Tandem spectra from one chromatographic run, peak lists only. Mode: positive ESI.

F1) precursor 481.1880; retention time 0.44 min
strong (>30%): 481.1882
medium (5-30%): 421.1692 463.1806
weak (<5%): 138.0536 301.1269 120.0822 168.0646 126.0532 422.1773 204.0329 242.0341 239.0987 464.1842 118.0862

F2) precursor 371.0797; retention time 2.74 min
strong (>30%): 205.0164 223.0272 187.0063 241.0383
medium (5-30%): 206.0215 224.0295
weak (<5%): 188.0098

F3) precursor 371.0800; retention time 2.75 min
strong (>30%): 205.0166 223.0273 187.0053 241.0375
medium (5-30%): 206.0184 224.0300
weak (<5%): 197.1263

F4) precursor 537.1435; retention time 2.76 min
strong (>30%): 205.0169 223.0273 241.0382 371.0796
medium (5-30%): 187.0060 372.0790 224.0310 206.0183 389.0935 242.0428 259.0511
weak (<5%): 390.0912

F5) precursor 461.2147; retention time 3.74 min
strong (>30%): 461.2146
medium (5-30%): 180.0993 399.2153 207.1109 343.1560 124.0758 344.1568 209.1311 181.1013 400.2230 303.1713
weak (<5%): 150.0898 111.0460

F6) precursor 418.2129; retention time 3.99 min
strong (>30%): 294.1364 299.1385 124.0747
medium (5-30%): 295.1379 125.0850 128.0680 344.1708 271.1444 398.1153 301.1480 126.0916 166.0877 229.1337 235.1218

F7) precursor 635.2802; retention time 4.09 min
strong (>30%): 387.1291 635.2809 343.1618 512.2123 388.1313
medium (5-30%): 365.1449 591.3120 613.2990 513.2156 344.1675 389.1398 468.2296 592.3167 615.2715

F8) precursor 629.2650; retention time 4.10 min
strong (>30%): 343.1637 629.2648 506.1960 399.1220 381.1120 591.3170 613.2999
medium (5-30%): 507.1991 365.1467 400.1306 344.1690 592.3218 401.1381 524.2056

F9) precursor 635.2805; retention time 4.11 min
strong (>30%): 387.1301 635.2798 512.2122 343.1608 388.1328
medium (5-30%): 468.2207 389.1440 513.2140 591.3139 613.2975 344.1461 345.1511 490.2265 365.1503

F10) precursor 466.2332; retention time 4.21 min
strong (>30%): 345.1443
medium (5-30%): 299.1388 466.2336 346.1472 300.1426
weak (<5%): 166.0850 343.1642 464.2195 180.1004 327.1344

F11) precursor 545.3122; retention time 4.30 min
strong (>30%): 421.2364 419.2189 297.1596 420.2263 422.2405
medium (5-30%): 271.1452 545.3120 406.2145 298.1632 543.2985 418.2125 404.2073 343.1640 166.0849

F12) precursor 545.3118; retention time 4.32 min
strong (>30%): 421.2358 419.2235 271.1452 422.2419
medium (5-30%): 420.2261 297.1589 545.3082 298.1641 406.2122 418.2150 343.1655 407.2261 420.1755 543.2972

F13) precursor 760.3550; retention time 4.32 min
strong (>30%): 760.3558 512.2023 513.2080
medium (5-30%): 636.2849 514.2153 613.2941 166.0852 563.2486 159.1134 637.2836 470.1918 438.1732 343.1593 469.1837

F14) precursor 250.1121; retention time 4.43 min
strong (>30%): 182.0493 134.0468
medium (5-30%): 165.0228 166.0747 165.0684 181.1002 209.0978 250.1109 205.1018 152.0556
weak (<5%): 183.1199 167.0816 194.0425 128.0629

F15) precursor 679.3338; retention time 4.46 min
strong (>30%): 266.1017 343.1656 208.0960 344.1708 331.1623 192.1010 556.2628 391.1858
medium (5-30%): 383.1591 538.2514 591.3163 395.1606 268.1154 166.0862

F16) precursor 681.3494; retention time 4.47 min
strong (>30%): 343.1650 266.1018 192.1012 208.0963 331.1655 344.1698
medium (5-30%): 301.1539 395.1591 389.1713 591.3167 391.1838 468.2481 264.0855 248.0915

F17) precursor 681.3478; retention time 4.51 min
strong (>30%): 192.1018 343.1654 301.1536
medium (5-30%): 266.1023 166.0865 264.0862 395.1612 344.1700 317.1843 208.0966 355.2676 389.1691 331.1640 429.1623

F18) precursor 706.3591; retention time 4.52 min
strong (>30%): 458.2075 706.3600 459.2087
medium (5-30%): 582.2902 460.2139 355.2621 613.3016 343.1636 704.3500 578.2706 301.1535 591.3126 295.1270
weak (<5%): 703.3406

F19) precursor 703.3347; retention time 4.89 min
strong (>30%): 578.2496 703.3329 454.1728 579.2526 453.1664 455.1801
medium (5-30%): 290.1018 292.1170 580.2562 415.1857 381.1428 411.1577 456.1848 343.1661

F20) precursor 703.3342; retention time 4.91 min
strong (>30%): 578.2501 453.1663 455.1802 292.1177 290.1013 454.1723 579.2520 703.3348
medium (5-30%): 415.1854 381.1414 291.1076 456.1848 293.1225 580.2559

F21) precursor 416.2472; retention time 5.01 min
strong (>30%): 295.1433
medium (5-30%): 166.0868 130.0643 230.1177 161.1304 180.0999 398.3360 255.2083 280.1179
weak (<5%): 258.1526 273.2213 185.1377 296.1439 147.1155

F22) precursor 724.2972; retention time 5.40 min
strong (>30%): 724.2983
medium (5-30%): 271.1439 436.1514 299.1396 392.1570 569.2793 273.1221 437.1532 418.1386 541.2642 706.2933
weak (<5%): 281.1281 438.1650 680.3118

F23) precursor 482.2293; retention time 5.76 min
strong (>30%): 467.2063 482.2258 468.2061 299.1387
medium (5-30%): 343.1269 423.2125 301.1547 409.2005 422.2093 300.1419 408.1927 165.0903 107.0795 469.2106

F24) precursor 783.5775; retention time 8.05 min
strong (>30%): 355.2639 357.2769
medium (5-30%): 356.2652 358.2806 373.2708 247.1709 712.5369 337.2509
weak (<5%): 729.5371 374.2762 730.5461 213.1619 711.5441

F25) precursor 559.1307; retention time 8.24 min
strong (>30%): 559.1317
medium (5-30%): 223.0643
weak (<5%): 357.0722 301.0582 128.9558 225.0570 281.0525 283.0524 287.0116 355.0677 285.0088 282.0511 358.0653 227.0405

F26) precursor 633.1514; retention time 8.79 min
strong (>30%): 633.1495
medium (5-30%): 357.0700
weak (<5%): 223.0645 287.0034 299.0566 355.0722 285.0137 73.0475 225.0584 301.0620 356.0731 268.9984 361.0211 358.0652

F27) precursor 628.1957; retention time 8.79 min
strong (>30%): 355.0688 223.0627 299.0622 356.0684
medium (5-30%): 371.0999 225.0422 281.0511 359.0305 285.0103 266.9994 341.0180 357.0670 224.0630 149.0433

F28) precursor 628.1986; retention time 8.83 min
strong (>30%): 333.1190 355.0690
medium (5-30%): 345.1168 285.0119 223.0619 356.0729 359.0316 266.9995 281.0517 225.0425 625.3957 371.1021 357.0682 299.0618

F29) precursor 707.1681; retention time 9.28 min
strong (>30%): 707.1687
weak (<5%): 355.0733 184.8885 356.0690 287.0054 283.0443 358.0690 357.0861 286.0096 300.0584 357.0670 224.0645 242.8467 341.0151

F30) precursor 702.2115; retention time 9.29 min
strong (>30%): 355.0708 223.0629 341.0190 356.0713 299.0632 359.0315 371.1029
medium (5-30%): 285.0085 281.0492 357.0639 429.0914 224.0603 149.0448 184.8893

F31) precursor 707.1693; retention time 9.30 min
strong (>30%): 707.1688
medium (5-30%): 184.8864 355.0686
weak (<5%): 431.0881 216.9266 343.7732

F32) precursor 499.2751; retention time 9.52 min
strong (>30%): 499.2741
medium (5-30%): 184.8873 284.8131
weak (<5%): 346.7893 285.8105 224.8812

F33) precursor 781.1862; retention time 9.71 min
strong (>30%): 781.1891
weak (<5%): 357.0669 355.0721 356.0674 225.0587 300.0626 223.0638 285.0091 299.0588 373.1051 284.8136 342.7677 184.8895 359.0294

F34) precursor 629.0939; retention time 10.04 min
strong (>30%): 629.0935
medium (5-30%): 626.4036
weak (<5%): 184.8851 128.9537 216.9190 625.3878

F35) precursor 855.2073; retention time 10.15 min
strong (>30%): 855.2089
medium (5-30%): 356.0737 355.0685 357.0681 299.0598 429.0909
weak (<5%): 282.0500 223.0631 371.1010 301.0604 285.0027 431.0836 372.1044 373.0974

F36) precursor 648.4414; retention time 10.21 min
strong (>30%): 648.4405
medium (5-30%): 216.9220 80.9469
weak (<5%): 82.9438 218.9185

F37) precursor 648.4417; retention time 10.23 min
strong (>30%): 648.4410
medium (5-30%): 216.9207
weak (<5%): 80.9478 218.9207 184.8884 284.8156 158.9656

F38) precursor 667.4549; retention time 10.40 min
strong (>30%): 667.4537
medium (5-30%): 216.9216
weak (<5%): 226.9509 336.9250 132.9848 128.9519 447.2900

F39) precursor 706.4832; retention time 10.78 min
strong (>30%): 706.4821
medium (5-30%): 216.9223 226.9496
weak (<5%): 686.8038 687.1356 158.9661 218.9186 703.4561 206.8949

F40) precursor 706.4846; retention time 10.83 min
strong (>30%): 706.4825
weak (<5%): 216.9204 226.9500 704.6849 200.9542 505.3371 218.9225 206.8913 703.6985 106.9650 90.9754 158.9638 81.0332 342.8662

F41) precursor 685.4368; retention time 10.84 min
strong (>30%): 685.4376
medium (5-30%): 216.9209
weak (<5%): 226.9532 218.9189 206.8930 158.9619

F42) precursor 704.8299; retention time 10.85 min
strong (>30%): 216.9245 226.9510 438.2836 218.9178 158.9618 337.2325 200.9531 362.9226 467.3176
medium (5-30%): 80.9461 607.3929 496.3280 447.2866 679.4625

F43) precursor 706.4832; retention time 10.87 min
strong (>30%): 706.4833
weak (<5%): 551.3297 663.4535 495.2693 607.3864 216.9229 552.3344 200.9515 380.2424 226.9507 608.3900 496.2668 608.4249 218.9190

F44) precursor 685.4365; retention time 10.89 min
strong (>30%): 685.4365

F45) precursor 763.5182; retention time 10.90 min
strong (>30%): 101.0709
medium (5-30%): 226.9520 706.1459 706.4821 216.9231 706.8244 102.0724 200.9512 158.9622 707.4835
weak (<5%): 706.6268 352.9031 362.9268 707.1618

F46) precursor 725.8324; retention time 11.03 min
strong (>30%): 725.8318
medium (5-30%): 685.4354 686.4402
weak (<5%): 226.9506 216.9222 158.9629 218.9210 687.4395 90.9752 467.3204 496.3324 409.2766 706.8267 80.9468

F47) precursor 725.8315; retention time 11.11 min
strong (>30%): 725.8303
medium (5-30%): 685.4358
weak (<5%): 226.9502 686.4378 216.9220 218.9191 158.9641 525.3433 409.2722 687.4429

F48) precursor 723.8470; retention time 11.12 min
strong (>30%): 685.4381 216.9220
medium (5-30%): 226.9512 158.9621 686.4433 525.3527 371.2480 409.2689 352.8938 380.2485 438.2957 422.8802 621.4187 505.3309

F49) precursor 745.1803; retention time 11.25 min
strong (>30%): 745.1795
medium (5-30%): 216.9229 226.9519 725.4965
weak (<5%): 726.1671

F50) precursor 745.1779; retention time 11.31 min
strong (>30%): 745.1771
weak (<5%): 216.9237 467.3049 559.5220 200.9492 99.0811 226.9509 218.9186 525.3478 511.2144

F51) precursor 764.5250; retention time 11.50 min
strong (>30%): 764.5276
medium (5-30%): 226.9497 158.9630 745.5167 744.8478 745.1711 216.9220 101.0717 746.1832
weak (<5%): 218.9200

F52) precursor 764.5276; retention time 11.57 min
strong (>30%): 764.5271
medium (5-30%): 226.9514
weak (<5%): 216.9209 467.3094 158.9632 745.1802 352.8953 447.2970 554.3686 563.3783 90.9769 227.9580 762.9798

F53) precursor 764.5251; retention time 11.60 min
strong (>30%): 764.5269
weak (<5%): 226.9511 158.9665 216.9223 583.8975 559.5198 525.3570 737.5078 438.2827 386.9948

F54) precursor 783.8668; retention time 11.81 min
strong (>30%): 783.8736
medium (5-30%): 226.9517 158.9658
weak (<5%): 216.9224 218.9197

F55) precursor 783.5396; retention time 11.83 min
strong (>30%): 783.5353
medium (5-30%): 226.9505
weak (<5%): 764.1912 781.1960

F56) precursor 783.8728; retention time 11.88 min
strong (>30%): 783.8731
weak (<5%): 226.9483 216.9202 781.1954 90.9758 679.4572 158.9649 187.0363 343.2251

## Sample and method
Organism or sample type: Homo sapiens
Acquired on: maXis
Preparation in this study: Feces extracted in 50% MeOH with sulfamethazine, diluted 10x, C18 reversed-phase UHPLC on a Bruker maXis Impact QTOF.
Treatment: no buffer
Method: C18 RP-UHPLC, Bruker maXis Impact
Clinical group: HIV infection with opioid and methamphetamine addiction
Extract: 50% methanol
Material: feces
Title: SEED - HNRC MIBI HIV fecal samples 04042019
